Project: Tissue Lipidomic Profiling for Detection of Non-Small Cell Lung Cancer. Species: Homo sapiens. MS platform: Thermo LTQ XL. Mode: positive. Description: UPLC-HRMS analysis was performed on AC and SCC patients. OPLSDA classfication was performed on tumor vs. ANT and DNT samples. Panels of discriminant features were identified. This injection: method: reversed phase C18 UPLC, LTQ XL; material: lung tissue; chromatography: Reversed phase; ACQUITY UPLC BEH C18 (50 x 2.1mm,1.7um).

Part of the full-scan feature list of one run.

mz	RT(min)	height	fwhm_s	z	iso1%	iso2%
562.5551	12.93	1.2e5	17	-	-	-
312.3621	12.93	1.1e5	38	-	-	-
825.6831	12.96	2.3e6	47	1	55	19
646.5758	12.96	1.6e6	38	1	54	13
580.5650	12.96	3.5e5	23	-	-	-
872.6247	12.96	1.2e5	20	-	-	-
629.5492	12.98	1.3e6	37	1	50	17
847.6638	12.98	2.2e5	33	-	-	-
268.1540	12.98	1.2e5	17	-	-	-
651.5312	13.01	8.0e5	18	1	41	-
102.1161	13.01	2.8e5	10	-	-	-
607.4689	13.04	2.2e6	38	1	43	-
870.6190	13.04	8.4e5	80	-	-	-
1162.0081	13.04	3.0e5	17	-	-	-
869.6076	13.04	2.0e5	72	-	-	-
301.1408	13.04	1.8e5	60	-	-	-
788.5522	13.04	1.3e5	30	-	-	-
189.0732	13.04	1.2e5	48	-	-	-
805.6768	13.07	5.4e5	37	1	60	-
672.5917	13.07	2.0e5	48	1	68	-
874.6669	13.09	9.0e5	38	1	54	-
632.5971	13.09	6.5e5	35	1	42	-
144.9820	13.09	4.9e5	124	-	-	-
388.2534	13.09	1.4e5	32	-	-	-
247.1656	13.09	1.4e5	33	-	-	-
622.9686	13.09	1.3e5	13	-	-	-
651.5746	13.09	1.1e5	15	-	-	-
172.0967	13.12	1.2e5	32	-	-	-
549.4703	13.15	1.8e5	126	-	-	-
102.1245	13.18	1.6e6	27	-	-	-
664.6227	13.18	2.9e5	38	1	56	-
429.4050	13.18	1.9e5	95	-	-	-
776.5557	13.18	1.3e5	8	-	-	-
139.0501	13.18	1.2e5	45	-	-	-
984.2542	13.18	1.2e5	10	-	-	-
225.2089	13.18	1.1e5	17	-	-	-
770.6023	13.21	6.9e5	42	-	-	-
102.1003	13.21	2.3e5	79	-	-	-
116.1389	13.21	2.0e5	27	-	-	-
407.3322	13.21	1.7e5	52	-	-	-
230.2476	13.21	1.4e5	74	-	-	-
432.2804	13.21	1.3e5	17	-	-	-
124.0870	13.23	2.9e5	199	-	-	-
239.2246	13.23	1.6e5	43	-	-	-
774.6002	13.23	1.6e5	17	-	-	-
102.2620	13.23	1.5e5	27	-	-	-
309.2267	13.23	1.2e5	23	-	-	-
486.4712	13.23	1.0e5	20	-	-	-
229.1991	13.26	1.3e5	62	-	-	-
567.4303	13.26	1.2e5	15	-	-	-
554.5132	13.29	2.0e5	40	-	-	-
857.7085	13.29	1.8e5	52	-	-	-
364.2259	13.29	1.1e5	17	-	-	-
829.6780	13.32	2.3e6	52	1	50	-
606.5813	13.32	2.5e5	42	1	48	-
340.2590	13.32	1.8e5	150	-	-	-
397.3027	13.32	1.3e5	13	-	-	-
627.5332	13.35	1.3e6	29	1	38	-
609.4732	13.35	2.7e5	47	-	-	-
146.9802	13.35	2.4e5	114	-	-	-
133.0794	13.35	1.8e5	150	-	-	-
192.0735	13.35	1.5e5	12	-	-	-
1160.0008	13.37	9.5e5	35	1	70	-
569.5132	13.37	9.3e5	27	1	42	-
1186.0162	13.37	8.9e5	27	1	71	36
226.1799	13.37	2.2e5	119	-	-	-
844.6859	13.37	1.6e5	10	-	-	-
125.0710	13.37	1.5e5	119	-	-	-
650.5707	13.40	2.0e5	52	-	-	-
236.1674	13.40	1.8e5	87	-	-	-
150.1124	13.40	1.5e5	116	-	-	-
808.6652	13.43	1.6e5	17	-	-	-
228.1956	13.46	7.7e5	125	-	-	-
406.3286	13.46	5.7e5	69	-	-	-
704.5919	13.46	4.4e5	34	1	57	-
102.1413	13.46	2.5e5	27	-	-	-
172.0967	13.46	1.2e5	12	-	-	-
344.2275	13.49	1.4e5	109	-	-	-
659.4074	13.49	1.3e5	15	-	-	-
488.3934	13.49	1.1e5	12	-	-	-
690.6021	13.51	2.2e6	34	1	46	15
361.2730	13.51	1.2e6	20	1	25	-
287.2364	13.51	8.3e5	15	1	20	-
120.0476	13.51	5.4e5	104	-	-	-
403.2321	13.51	3.4e5	127	-	-	-
116.1477	13.51	2.9e5	27	-	-	-
165.6411	13.51	2.1e5	20	-	-	-
718.6330	13.51	1.7e5	25	-	-	-
595.5288	13.54	2.0e6	15	1	40	9
662.6293	13.54	1.1e6	15	-	-	-
662.5117	13.54	8.2e5	17	-	-	-
676.5858	13.54	7.3e5	35	1	47	-
662.5238	13.54	6.8e5	15	-	-	-
693.5407	13.54	6.5e5	30	1	49	-
803.6646	13.54	4.7e5	23	1	51	-
662.6456	13.54	4.1e5	12	-	-	-
662.6178	13.54	4.0e5	13	-	-	-
732.6481	13.54	3.5e5	15	1	71	-
274.2737	13.54	2.9e5	124	-	-	-
269.2260	13.54	2.7e5	15	-	-	-
124.0393	13.54	2.5e5	155	-	-	-
493.4074	13.54	2.1e5	35	-	-	-
714.6010	13.54	1.9e5	13	-	-	-
203.1792	13.54	1.8e5	7	-	-	-
576.4171	13.54	1.7e5	52	-	-	-
704.6181	13.54	1.7e5	29	-	-	-
561.5239	13.54	1.6e5	8	-	-	-
746.6601	13.54	1.5e5	15	-	-	-
311.2576	13.54	1.5e5	23	-	-	-
472.4550	13.54	1.4e5	34	-	-	-
311.1849	13.54	1.2e5	12	-	-	-
633.4844	13.57	3.0e6	32	1	45	13
626.5690	13.57	3.0e5	23	-	-	-
197.1648	13.57	2.1e5	117	-	-	-
163.0977	13.57	1.7e5	97	-	-	-
479.3920	13.57	1.5e5	20	-	-	-
138.0172	13.57	1.1e5	17	-	-	-
336.3256	13.60	7.1e5	63	1	25	-
596.5600	13.60	2.7e5	22	-	-	-
709.5160	13.60	2.4e5	38	-	-	-
652.4975	13.60	2.0e5	50	-	-	-
118.1502	13.60	1.8e5	50	-	-	-
151.0964	13.60	1.2e5	29	-	-	-
384.3466	13.62	2.7e6	105	1	27	-
704.5565	13.62	1.4e6	15	1	41	-
578.5861	13.62	1.3e6	18	1	40	-
682.6329	13.62	4.0e5	20	-	-	-
622.5757	13.62	3.8e5	12	-	-	-
698.5904	13.62	2.2e5	23	-	-	-
398.2323	13.62	2.2e5	110	-	-	-
1156.7670	13.62	2.2e5	18	-	-	-
710.5204	13.62	2.1e5	13	-	-	-
293.1888	13.62	2.1e5	130	-	-	-
720.5534	13.62	1.8e5	22	-	-	-
422.3028	13.62	1.7e5	77	-	-	-
371.3152	13.62	1.7e5	47	-	-	-
648.5553	13.62	1.6e5	22	-	-	-
742.6152	13.62	1.5e5	13	-	-	-
486.4708	13.62	1.4e5	20	-	-	-
340.3479	13.62	1.4e5	25	-	-	-
520.4358	13.62	1.4e5	47	-	-	-
659.5002	13.65	2.7e6	10	1	45	17
621.5443	13.65	9.3e5	20	1	48	-
552.5707	13.65	3.6e5	10	1	53	-
898.6638	13.65	3.5e5	13	-	-	-
796.6657	13.65	3.0e5	26	-	-	-
764.6392	13.65	3.0e5	27	-	-	-
667.6025	13.65	2.5e5	25	-	-	-
116.1477	13.65	2.5e5	115	-	-	-
638.6258	13.65	2.4e5	10	-	-	-
724.6074	13.65	1.8e5	27	-	-	-
172.1330	13.65	1.7e5	131	-	-	-
425.3771	13.65	1.6e5	35	-	-	-
728.6006	13.65	1.5e5	17	-	-	-
165.0755	13.65	1.3e5	15	-	-	-
589.5535	13.68	4.0e5	12	1	42	-
749.5820	13.68	3.5e5	30	-	-	-
900.6801	13.68	2.0e5	20	-	-	-
506.4201	13.68	1.8e5	32	-	-	-
769.5926	13.68	1.5e5	8	-	-	-
783.5707	13.68	1.3e5	15	-	-	-
1134.7848	13.71	1.4e6	13	1	63	24
871.6221	13.71	6.2e5	68	1	31	-
696.5243	13.71	3.1e5	15	-	-	-
654.5664	13.71	2.7e5	36	-	-	-
628.5495	13.71	2.5e5	12	-	-	-
846.7103	13.71	2.2e5	8	-	-	-
750.5574	13.71	2.1e5	15	-	-	-
745.5557	13.71	2.1e5	15	-	-	-
706.5348	13.71	1.2e5	13	-	-	-
851.6356	13.74	2.1e6	30	-	-	-
801.6845	13.74	5.9e5	10	1	57	-
799.6028	13.74	5.4e5	25	-	-	-
1108.7688	13.74	3.6e5	12	1	55	-
712.6084	13.74	2.7e5	12	-	-	-
872.7313	13.74	2.3e5	25	-	-	-
244.9372	13.74	2.1e5	23	-	-	-
312.3621	13.74	1.9e5	37	-	-	-
462.2974	13.74	1.7e5	18	-	-	-
680.7045	13.76	1.9e5	8	-	-	-
195.1224	13.76	1.6e5	13	-	-	-
832.6194	13.79	2.0e6	15	1	52	-
762.6359	13.79	6.0e5	25	1	42	-
567.4287	13.79	2.0e5	13	-	-	-
235.1690	13.79	1.9e5	160	-	-	-
284.2942	13.79	1.5e5	27	-	-	-
195.0875	13.79	1.2e5	15	-	-	-
337.2728	13.82	1.3e6	18	1	36	-
368.4241	13.82	5.7e5	46	-	-	-
858.6206	13.82	4.6e5	18	-	-	-
813.8509	13.82	4.2e5	8	-	-	-
706.5699	13.82	2.9e5	20	-	-	-
159.0415	13.82	2.3e5	15	-	-	-
263.2366	13.82	1.8e5	18	-	-	-
244.7722	13.82	1.1e5	12	-	-	-
1146.3235	13.85	2.5e6	12	1	110	102
813.7847	13.85	2.2e6	23	1	52	-
814.3188	13.85	3.3e5	15	-	-	-
914.6084	13.85	2.6e5	25	-	-	-
244.9436	13.85	1.5e5	23	-	-	-
124.9998	13.87	1.5e6	21	-	-	-
203.4191	13.87	9.1e5	23	-	-	-
841.1453	13.87	6.3e5	25	-	-	-
818.6968	13.87	5.7e5	10	-	-	-
203.6698	13.87	4.2e5	23	-	-	-
203.5470	13.87	4.2e5	15	-	-	-
426.3183	13.87	3.0e5	20	-	-	-
203.5417	13.87	2.8e5	20	-	-	-
631.6177	13.87	2.7e5	28	-	-	-
102.0919	13.87	1.9e5	10	-	-	-
733.5891	13.90	1.9e6	21	1	18	-
813.8065	13.90	1.2e6	23	-	-	-
982.2542	13.90	6.8e5	12	1	95	87
815.6063	13.90	5.7e5	13	-	-	-
954.7243	13.90	4.3e5	16	-	-	-
184.0649	13.90	3.4e5	25	-	-	-
184.0661	13.90	3.0e5	13	-	-	-
185.0571	13.90	2.5e5	20	-	-	-
684.2027	13.90	2.5e5	15	-	-	-
369.4274	13.90	1.9e5	18	-	-	-
108.0808	13.90	1.5e5	10	-	-	-
108.0800	13.90	1.4e5	10	-	-	-
892.6782	13.93	2.2e6	16	1	50	-
787.7267	13.93	1.3e6	12	1	53	-
787.7649	13.93	6.5e5	13	1	40	-
670.5769	13.93	3.9e5	15	-	-	-
845.7063	13.93	3.4e5	25	-	-	-
744.1842	13.93	3.0e5	10	-	-	-
434.3049	13.93	2.4e5	10	-	-	-
158.1174	13.93	2.3e5	43	-	-	-
186.0431	13.93	1.9e5	13	-	-	-
200.1297	13.93	1.8e5	12	-	-	-
200.1254	13.93	1.7e5	12	-	-	-
594.5804	13.96	2.9e6	13	1	44	-
808.6637	13.96	4.0e5	20	-	-	-
819.6922	13.96	3.8e5	10	-	-	-
196.9154	13.96	3.5e5	12	-	-	-
795.6075	13.96	2.6e5	45	-	-	-
393.2901	13.96	2.6e5	210	-	-	-
827.6317	13.96	2.4e5	13	2	137	-
256.2631	13.96	2.3e5	55	-	-	-
809.6511	13.98	2.8e6	13	1	46	-
866.6593	13.98	1.8e6	12	1	52	-
576.5707	13.98	1.0e6	12	1	48	-
918.6901	13.98	8.0e5	13	1	53	-
800.6710	13.98	7.6e5	13	-	-	-
946.7190	13.98	5.8e5	15	1	72	-
698.2526	13.98	4.2e5	15	1	61	78
900.6809	13.98	2.8e5	10	-	-	-
652.6218	13.98	2.1e5	10	-	-	-
183.0861	13.98	2.0e5	23	-	-	-
622.6324	13.98	1.8e5	36	-	-	-
747.7329	14.01	2.6e6	10	1	47	11
733.7170	14.01	1.9e6	12	1	57	-
852.6408	14.01	9.8e5	30	-	-	-
864.6799	14.01	5.7e5	10	1	58	-
861.6757	14.01	5.1e5	15	1	67	-
600.5544	14.01	4.3e5	23	1	44	-
649.6577	14.01	4.2e5	26	-	-	-
913.6083	14.01	4.2e5	20	-	-	-
389.3041	14.01	3.7e5	25	-	-	-
565.5193	14.01	3.5e5	17	-	-	-
719.6997	14.01	2.6e5	8	-	-	-
144.1018	14.01	2.4e5	258	-	-	-
845.6714	14.01	2.2e5	16	-	-	-
280.2633	14.01	1.6e5	43	-	-	-
721.7161	14.04	8.4e5	12	-	-	-
707.7016	14.04	8.2e5	10	1	46	-
647.5575	14.04	6.3e5	10	1	58	-
684.5670	14.04	6.3e5	13	1	44	-
642.5802	14.04	5.1e5	17	-	-	-
771.6380	14.04	3.7e5	10	-	-	-
759.6061	14.04	3.4e5	23	-	-	-
650.6625	14.04	2.9e5	18	-	-	-
704.5781	14.04	2.3e5	12	-	-	-
750.7778	14.04	1.7e5	8	-	-	-
812.5401	14.04	1.3e5	15	-	-	-
668.5934	14.07	1.7e6	15	1	49	-
672.6267	14.07	9.1e5	15	1	51	-
750.4045	14.07	6.6e5	25	1	55	58
676.5850	14.07	6.5e5	13	1	43	-
669.5420	14.07	5.8e5	28	-	-	-
685.5148	14.07	3.9e5	12	-	-	-
705.6601	14.07	3.6e5	20	-	-	-
912.7048	14.07	2.5e5	10	1	67	-
447.3465	14.07	2.3e5	23	-	-	-
752.6378	14.09	3.0e5	55	-	-	-
902.6982	14.12	2.6e6	13	1	51	-
894.6918	14.12	1.8e6	18	1	67	-
626.5710	14.12	1.5e6	15	1	36	-
850.6293	14.12	1.4e6	10	-	-	-
792.6687	14.12	1.3e6	18	1	69	-
672.5920	14.12	9.0e5	18	1	38	-
744.5887	14.12	7.0e5	21	1	62	-
655.5661	14.12	4.7e5	15	-	-	-
770.6045	14.12	2.6e5	18	1	65	-
796.6190	14.12	2.3e5	20	-	-	-
213.1595	14.12	1.9e5	167	-	-	-
832.6616	14.15	1.4e6	12	1	57	-
681.7050	14.15	7.5e5	32	1	30	-
667.5263	14.15	5.4e5	30	1	37	-
680.5823	14.15	4.5e5	21	1	51	-
698.6085	14.15	3.8e5	15	-	-	-
683.4993	14.15	2.7e5	23	-	-	-
617.5109	14.15	2.7e5	25	-	-	-
804.6439	14.15	2.4e5	10	-	-	-
591.5335	14.15	2.2e5	12	-	-	-
118.1227	14.15	1.5e5	12	-	-	-
493.4082	14.15	1.4e5	17	-	-	-
784.6650	14.18	3.0e6	12	1	45	-
694.7171	14.18	2.6e6	30	1	49	-
824.6145	14.18	2.5e6	12	1	53	-
361.2730	14.18	6.2e5	15	-	-	-
116.1391	14.18	3.5e5	18	-	-	-
235.1691	14.18	1.5e5	13	-	-	-
144.0654	14.18	1.5e5	12	-	-	-
102.1245	14.20	2.5e6	26	-	-	-
837.6742	14.20	2.1e6	21	1	41	-
646.5763	14.20	1.1e6	13	1	50	-
766.6532	14.20	1.1e6	17	1	51	-
830.6592	14.20	6.9e5	20	1	49	-
858.6350	14.20	5.5e5	8	1	51	-
652.5861	14.20	4.9e5	18	1	54	-
806.6469	14.20	4.7e5	12	-	-	-
116.1471	14.20	3.5e5	28	-	-	-
782.5676	14.20	3.4e5	60	1	74	-
711.5310	14.20	3.2e5	13	-	-	-
592.6026	14.20	1.6e5	7	-	-	-
117.1399	14.20	1.5e5	13	-	-	-
800.6524	14.23	2.8e6	12	-	-	-
680.7015	14.23	1.5e6	30	-	-	-
791.6889	14.23	1.4e6	10	-	-	-
826.6278	14.23	1.2e6	17	1	45	-
695.5574	14.23	6.0e5	22	1	44	-
703.5731	14.23	5.6e5	36	-	-	-
736.5748	14.23	2.8e5	71	-	-	-
732.5515	14.23	2.6e5	25	-	-	-
894.6195	14.23	2.6e5	18	-	-	-
1176.2061	14.23	2.1e5	20	1	110	-
785.5863	14.23	2.0e5	40	-	-	-
182.9850	14.26	1.3e6	142	-	-	-
898.6513	14.26	1.1e6	20	1	53	-
758.5680	14.26	9.2e5	26	1	53	-
868.6032	14.26	6.6e5	20	1	54	-
859.7250	14.26	6.4e5	12	1	64	-
849.6782	14.26	5.8e5	18	-	-	-
856.6751	14.26	5.3e5	12	1	53	-
661.6085	14.26	3.6e5	13	1	50	-
740.6383	14.26	3.5e5	30	1	60	-
673.5719	14.26	2.4e5	15	-	-	-
343.2952	14.26	1.6e5	12	-	-	-
666.6388	14.29	1.4e6	13	1	51	-
896.6363	14.29	4.5e5	18	1	65	-
659.5002	14.29	3.0e5	23	-	-	-
596.5602	14.29	2.1e5	36	-	-	-
833.6217	14.29	1.7e5	8	-	-	-
172.1330	14.29	1.3e5	10	-	-	-
833.7083	14.31	2.8e6	10	1	48	16
823.6646	14.31	2.2e6	10	1	41	-
582.5508	14.31	8.9e5	15	-	-	-
159.9691	14.31	4.8e5	90	-	-	-
839.6378	14.31	3.2e5	15	-	-	-
509.5038	14.31	1.9e5	25	-	-	-
608.5965	14.34	1.4e6	12	1	37	-
631.5652	14.34	1.3e6	17	1	45	-
660.6278	14.34	1.2e6	12	1	37	-
648.5911	14.34	1.1e6	13	1	46	-
563.5385	14.34	6.8e5	15	1	52	-
674.6064	14.34	6.7e5	18	1	50	-
900.6843	14.34	6.2e5	10	1	81	-
643.5264	14.34	5.7e5	30	-	-	-
590.5863	14.34	4.8e5	12	-	-	-
751.5601	14.34	3.6e5	41	-	-	-
653.5470	14.34	3.3e5	10	-	-	-
102.1001	14.34	2.9e5	60	-	-	-
555.5340	14.34	2.4e5	8	-	-	-
626.6457	14.34	1.9e5	17	-	-	-
125.9862	14.34	1.9e5	130	-	-	-
728.6018	14.34	1.8e5	15	-	-	-
137.0248	14.34	1.7e5	30	-	-	-
616.6019	14.37	2.6e6	13	1	44	10
598.5758	14.37	9.1e5	13	1	52	-
656.5935	14.37	8.8e5	10	-	-	-
804.6717	14.37	6.6e5	10	-	-	-
664.6224	14.37	3.4e5	17	-	-	-
582.5083	14.37	3.2e5	25	-	-	-
622.5770	14.37	2.5e5	12	-	-	-
724.6070	14.37	2.4e5	20	-	-	-
659.4052	14.37	2.4e5	27	-	-	-
550.6279	14.37	2.1e5	36	-	-	-
311.2575	14.37	2.1e5	20	-	-	-
678.6021	14.37	1.9e5	8	-	-	-
597.5444	14.40	2.3e6	10	1	37	-
831.6937	14.40	1.4e6	12	1	52	-
567.5727	14.40	6.7e5	55	-	-	-
584.5246	14.40	4.5e5	22	-	-	-
656.6187	14.40	3.1e5	20	-	-	-
716.6166	14.40	3.1e5	25	-	-	-
726.6219	14.40	2.8e5	41	1	62	-
714.5866	14.40	2.6e5	18	-	-	-
